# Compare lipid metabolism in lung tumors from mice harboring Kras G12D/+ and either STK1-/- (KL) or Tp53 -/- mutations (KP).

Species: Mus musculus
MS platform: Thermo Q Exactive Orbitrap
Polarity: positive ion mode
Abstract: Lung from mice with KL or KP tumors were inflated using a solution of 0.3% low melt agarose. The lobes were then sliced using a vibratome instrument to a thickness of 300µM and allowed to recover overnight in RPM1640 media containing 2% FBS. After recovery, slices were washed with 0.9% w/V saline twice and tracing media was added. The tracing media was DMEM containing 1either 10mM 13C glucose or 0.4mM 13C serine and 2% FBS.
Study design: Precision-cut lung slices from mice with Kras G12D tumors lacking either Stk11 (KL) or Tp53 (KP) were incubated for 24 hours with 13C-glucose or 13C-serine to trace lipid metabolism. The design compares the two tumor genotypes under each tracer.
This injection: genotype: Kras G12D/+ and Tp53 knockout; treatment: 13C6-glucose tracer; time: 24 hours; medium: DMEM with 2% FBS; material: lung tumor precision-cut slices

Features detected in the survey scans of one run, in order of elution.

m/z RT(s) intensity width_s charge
931.808 781 7.1e5 11 -
891.785 781 6.7e5 4 -
868.605 781 6.6e5 17 -
813.546 781 1.3e6 23 -
837.618 781 1.0e6 8 -
804.625 781 7.9e5 12 -
827.635 781 7.3e5 6 -
846.600 782 9.9e5 6 1
918.678 782 8.4e5 6 -
845.608 782 7.1e5 13 -
888.647 782 1.6e6 6 -
580.566 782 1.2e6 5 -
965.800 782 9.0e5 11 -
562.555 783 1.4e6 5 -
887.811 783 6.8e5 12 -
808.739 783 2.7e6 18 -
872.637 783 2.2e6 39 -
764.607 783 1.8e6 6 -
821.653 783 1.7e6 12 -
818.589 783 7.7e5 32 -
962.792 783 6.6e5 10 1
779.626 784 2.5e6 7 -
1001.836 784 2.4e6 23 -
792.566 784 9.6e5 24 -
889.651 784 9.3e5 7 -
776.616 784 6.2e6 7 1
928.734 784 5.6e6 14 -
975.740 784 1.1e6 14 1
792.589 784 9.8e5 14 -
869.663 784 9.0e5 8 -
894.676 784 8.9e5 10 1
953.789 785 8.8e5 11 -
592.530 785 7.8e5 5 -
977.808 785 7.3e5 11 -
599.503 785 7.3e6 7 1
822.600 785 6.1e6 7 1
642.505 785 2.7e6 5 1
780.627 785 1.8e6 7 1
696.656 785 1.4e6 19 -
820.738 785 7.9e5 30 -
602.513 786 5.3e6 5 1
756.591 786 3.5e6 7 1
639.495 786 3.4e6 6 1
878.719 786 1.6e6 15 1
848.652 786 1.5e6 15 1
824.650 786 1.4e6 3 -
930.742 786 1.3e6 15 -
805.593 786 1.0e6 5 -
689.644 786 8.9e5 7 -
962.817 786 8.1e5 25 -
840.574 786 7.1e5 24 -
798.637 786 5.8e6 10 1
925.725 786 5.2e6 13 1
944.708 786 1.7e6 13 1
873.640 786 1.3e6 23 -
540.497 786 1.1e6 6 -
948.734 786 9.7e5 5 -
876.712 786 8.4e5 16 -
627.534 786 7.3e5 30 -
864.647 787 7.8e6 9 1
867.657 787 2.8e6 10 -
941.698 787 1.6e6 13 -
978.838 787 1.5e6 20 1
885.803 787 1.0e6 19 1
646.561 787 9.0e5 9 -
648.610 787 7.5e5 4 -
912.802 788 5.5e6 24 -
929.737 788 3.6e6 13 -
798.601 788 3.0e6 9 1
537.487 788 2.7e6 6 1
956.864 788 2.0e6 20 -
572.524 788 1.6e6 6 1
597.527 788 1.5e6 6 -
978.750 788 1.2e6 13 1
838.768 788 1.1e6 18 -
531.462 788 1.0e6 20 -
689.511 788 9.9e5 6 1
878.780 788 8.7e5 13 -
692.521 788 8.2e5 6 -
934.785 788 7.1e5 17 1
846.621 788 3.9e6 28 1
666.579 788 3.5e6 6 1
812.543 788 2.7e6 29 -
782.596 788 1.9e6 6 -
667.529 788 1.4e6 6 1
875.710 788 1.3e6 13 -
881.791 788 1.1e6 13 -
822.637 789 6.1e6 13 1
976.832 789 5.3e6 21 1
836.543 789 1.4e6 21 -
868.661 789 1.4e6 9 -
623.584 789 1.2e6 6 -
942.702 789 1.1e6 15 -
625.590 789 9.1e5 6 -
670.539 789 8.5e5 6 -
756.551 789 7.5e5 23 -
1193.825 789 7.2e5 5 -
615.495 789 6.6e6 5 1
843.657 789 5.7e6 8 1
618.505 789 5.6e6 5 1
1000.834 789 3.3e6 21 -
596.524 789 2.9e6 6 -
927.732 789 1.7e6 13 -
857.710 789 1.5e6 5 1
642.545 789 1.1e6 5 -
631.469 789 1.1e6 6 -
879.783 789 1.0e6 18 1
621.576 789 9.8e5 5 -
887.777 789 8.6e5 40 -
796.739 789 7.6e5 16 -
649.518 789 7.6e5 6 -
764.598 789 7.5e5 13 -
860.727 789 7.3e5 3 -
1026.846 789 7.0e5 20 -
903.762 789 7.0e5 15 -
913.805 790 3.9e6 23 1
593.513 790 3.6e6 6 1
932.775 790 8.7e5 15 -
706.575 790 1.8e6 6 1
837.764 790 1.6e6 19 -
1002.839 790 1.1e6 21 -
829.678 790 9.7e5 11 -
1177.829 791 7.0e5 5 -
802.632 791 5.2e6 9 1
819.705 791 1.7e6 6 1
733.582 791 1.4e6 5 -
872.616 791 1.3e6 6 1
1122.773 791 1.2e6 7 1
823.716 791 9.1e5 8 1
918.678 791 7.1e5 8 -
914.664 792 1.8e6 7 1
974.751 792 7.7e5 6 -
806.602 793 1.2e6 10 -
902.759 793 1.1e6 12 -
696.613 793 1.0e6 5 -
762.527 793 8.4e5 24 -
832.775 793 8.1e5 27 -
804.639 793 7.8e5 5 -
587.548 793 7.4e5 8 -
620.597 793 3.2e6 6 1
646.539 793 2.8e6 6 1
628.528 793 1.5e6 6 -
805.643 793 1.5e6 8 -
957.866 793 1.4e6 24 -
960.734 793 1.3e6 5 1
802.572 793 1.1e6 7 1
668.521 793 1.1e6 6 -
912.837 793 1.0e6 15 1
589.555 793 8.7e5 6 -
822.714 793 7.6e5 8 -
752.634 793 7.2e5 10 -
1024.834 793 6.6e5 7 -
825.684 794 6.7e6 7 1
625.519 794 2.1e6 7 1
665.511 794 1.4e6 5 -
673.591 794 9.1e5 12 -
799.748 794 7.5e5 14 -
643.529 794 3.8e6 5 1
698.254 794 3.5e6 5 1
826.659 794 2.8e6 9 1
931.772 794 1.4e6 15 -
1277.354 794 1.3e6 9 -
626.572 794 1.3e6 7 -
1137.806 794 9.7e5 6 -
917.673 794 9.4e5 7 -
702.587 794 8.9e5 5 -
954.750 794 6.7e5 12 -
954.848 795 1.6e6 19 1
915.857 795 8.8e5 7 -
710.571 795 2.5e6 13 1
884.770 795 1.0e6 12 -
666.545 795 1.0e6 5 -
848.615 796 6.9e6 6 1
792.690 796 5.2e6 7 -
772.675 796 5.2e6 5 1
766.655 796 3.1e6 6 1
794.698 796 2.4e6 5 -
641.511 796 2.2e6 6 1
857.792 796 1.8e6 25 -
806.646 796 1.8e6 5 1
1136.803 796 1.6e6 6 -
1278.353 796 1.4e6 9 1
644.521 796 1.3e6 5 1
1276.354 796 1.2e6 10 -
695.573 796 9.4e5 11 -
716.603 796 9.3e5 7 -
852.744 796 8.8e5 11 -
776.689 796 8.8e5 4 -
714.585 796 8.4e5 9 -
599.543 796 8.1e5 8 -
608.526 796 7.9e5 3 -
896.638 796 6.9e5 18 -
601.550 796 6.9e5 5 -
893.673 796 4.3e6 6 1
616.529 796 2.3e6 5 1
775.667 796 1.7e6 6 1
563.503 796 1.5e6 6 -
856.789 796 1.3e6 16 -
777.648 796 1.0e6 7 -
763.593 796 8.8e5 8 -
903.733 796 7.3e5 9 -
796.701 796 7.0e5 9 -
718.538 796 6.9e5 4 -
745.621 797 1.5e6 5 -
604.602 797 1.5e6 5 1
604.529 797 7.2e6 5 1
890.663 797 6.5e6 6 1
619.529 797 3.0e6 7 1
622.539 797 2.0e6 7 1
598.540 797 1.2e6 7 -
614.587 797 1.1e6 5 -
582.582 797 9.2e5 5 -
622.613 797 8.5e5 5 1
804.590 798 7.8e6 6 1
689.582 798 2.6e6 9 1
895.680 798 1.4e6 6 -
632.597 798 1.2e6 6 -
1074.773 798 1.1e6 6 1
782.606 799 5.7e6 7 1
686.571 799 3.6e6 13 1
713.582 799 1.5e6 13 -
785.617 799 1.4e6 6 1
801.715 799 1.3e6 7 1
795.698 799 1.3e6 9 -
682.634 799 1.0e6 4 -
540.534 799 1.0e6 6 -
846.637 799 9.7e5 6 1
811.606 799 7.7e5 5 -
718.610 799 3.6e6 7 1
870.675 799 2.4e6 14 -
799.710 799 9.8e5 5 1
867.666 800 3.9e6 15 -
793.692 800 2.1e6 9 -
850.668 800 1.6e6 6 1
805.730 800 7.5e5 6 -
798.691 800 6.8e6 6 1
801.684 800 2.1e6 5 1
630.618 800 2.0e6 6 -
1574.329 800 1.4e6 4 1
797.702 800 1.1e6 5 -
869.673 801 4.8e6 14 -
792.669 801 2.5e6 5 1
871.681 801 1.6e6 11 -
648.629 801 1.5e6 6 1
1603.355 801 1.4e6 5 1
832.661 801 9.0e5 6 -
828.646 801 8.4e5 14 -
1000.813 801 8.3e5 8 -
830.605 801 7.6e5 8 -
631.621 802 1.0e6 6 -
821.734 802 7.2e5 9 -
1600.345 802 4.8e6 5 1
756.589 802 3.6e6 13 -
748.586 802 1.4e6 7 1
829.735 802 9.7e5 6 -
828.735 802 8.7e5 9 -
872.684 802 7.4e5 13 -
823.716 803 1.9e6 9 1
799.639 803 1.0e6 13 -
1635.417 803 8.1e5 4 1
821.711 803 2.1e6 8 -
1593.266 803 1.2e6 5 1
793.642 804 6.3e6 8 -
831.743 804 8.3e5 6 -
898.653 804 7.8e5 26 -
782.595 804 1.7e6 3 -
618.545 804 1.4e6 6 -
851.640 805 1.8e6 9 1
857.792 805 8.9e5 8 -
848.650 805 2.4e6 9 1
827.730 805 1.5e6 8 -
794.644 806 3.5e6 9 1
824.614 806 3.5e6 7 1
798.638 806 2.4e6 11 -
757.594 806 1.8e6 10 -
825.747 806 7.4e5 9 -
866.663 807 7.1e6 14 -
788.615 807 2.0e6 13 -
868.667 807 1.7e6 14 -
758.605 807 1.5e6 9 1
608.624 807 1.3e6 4 -
626.635 807 1.2e6 8 -
725.530 807 8.2e5 37 -
812.617 807 7.6e5 7 -
873.688 807 7.5e5 11 -
930.791 808 9.7e5 6 -
806.607 808 2.7e6 10 1
906.741 808 1.6e6 12 -
763.603 808 8.2e5 5 -
879.744 808 6.8e5 9 -
903.790 809 3.0e6 11 1
917.700 809 2.2e6 15 1
599.584 809 2.0e6 5 1
580.600 809 1.1e6 6 -
838.631 809 1.0e6 10 -
605.604 809 9.8e5 4 -
598.580 809 9.3e5 5 -
573.577 809 8.7e5 5 -
777.610 809 8.2e5 8 -
558.526 809 8.1e5 7 -
662.571 810 7.3e6 7 1
591.495 810 4.9e6 5 1
572.524 810 3.2e6 5 1
562.540 810 2.4e6 5 -
560.533 810 1.4e6 6 -
597.577 810 1.4e6 4 -
645.544 810 1.2e6 6 1
648.555 810 1.2e6 7 1
865.841 810 1.1e6 27 -
615.637 810 9.4e5 5 -
613.631 810 7.8e5 6 -
561.524 810 7.3e5 7 -
901.725 810 7.6e6 15 1
819.657 810 6.3e6 9 1
569.514 810 5.2e6 5 1
774.600 810 4.9e6 8 1
782.606 810 4.0e6 7 1
564.546 810 3.8e6 5 1
566.553 810 2.7e6 6 1
920.708 810 2.6e6 13 1
594.505 810 2.5e6 6 1
568.560 810 2.2e6 6 1
570.567 810 1.7e6 6 1
563.543 810 1.6e6 4 -
601.590 810 1.6e6 5 -
576.586 810 1.4e6 5 -
572.573 810 1.3e6 4 -
578.594 810 1.3e6 5 -
913.826 810 1.2e6 16 -
595.570 810 7.8e5 5 -
607.610 810 7.6e5 3 -
614.571 810 6.6e5 4 -
665.581 811 4.3e6 8 -
801.657 811 2.8e6 12 1
820.707 811 2.4e6 16 -
909.811 811 2.3e6 13 1
907.808 811 2.0e6 14 -
574.580 811 1.6e6 5 -
549.487 811 1.3e6 13 -
844.721 811 1.2e6 10 -
624.556 811 1.1e6 4 -
561.536 811 1.0e6 7 -
575.583 811 9.9e5 4 -
941.803 811 9.4e5 16 1
579.597 811 8.6e5 4 -
611.624 811 8.3e5 7 1
967.714 811 7.3e5 17 -
559.530 811 6.6e5 6 -
931.771 811 6.5e5 14 -
929.790 811 1.5e6 12 -
795.710 811 9.5e5 5 -
831.743 811 7.4e5 7 -
824.652 812 6.2e6 9 1
509.492 812 3.1e6 5 1
527.503 812 2.2e6 5 1
544.530 812 1.4e6 5 1
915.857 812 8.3e5 26 -
843.716 812 2.3e6 11 -
836.697 812 1.8e6 6 1
821.665 812 1.7e6 9 1
847.626 812 1.0e6 22 -
824.704 812 1.0e6 4 -
1732.532 812 1.0e6 9 -
792.702 813 4.4e6 6 -
725.396 813 4.3e6 6 1
786.682 813 2.1e6 6 -
806.760 813 1.9e6 26 -
905.799 813 1.8e6 14 1
926.760 813 1.2e6 12 -
722.680 813 1.2e6 26 -
796.716 813 6.7e5 7 -
864.698 813 6.6e5 2 -
894.791 813 6.6e5 18 -
800.653 813 5.6e6 11 -
859.756 813 3.6e6 17 -
794.708 813 2.2e6 5 -
884.796 813 2.1e6 15 -
712.587 813 1.2e6 9 -
624.629 813 9.5e5 6 -
853.747 813 8.0e5 8 -
996.732 813 7.3e5 4 -
912.838 813 6.8e5 3 -
1729.522 814 7.3e5 10 -
797.652 814 6.7e5 6 -
836.727 814 5.4e6 6 -
668.654 814 2.3e6 6 1
642.579 814 9.6e5 6 -
974.749 815 5.5e6 5 1
1733.537 815 9.3e5 10 -
787.605 815 8.4e5 10 -
850.670 815 2.5e6 6 1
908.808 815 1.5e6 13 -
938.793 815 9.8e5 15 -
712.608 815 8.3e5 3 -
579.582 815 7.4e5 7 -
956.739 815 7.4e5 6 1
1730.525 815 7.1e5 7 -
1050.773 815 6.6e5 3 1
861.763 816 6.5e6 15 1
858.753 816 6.2e6 19 -
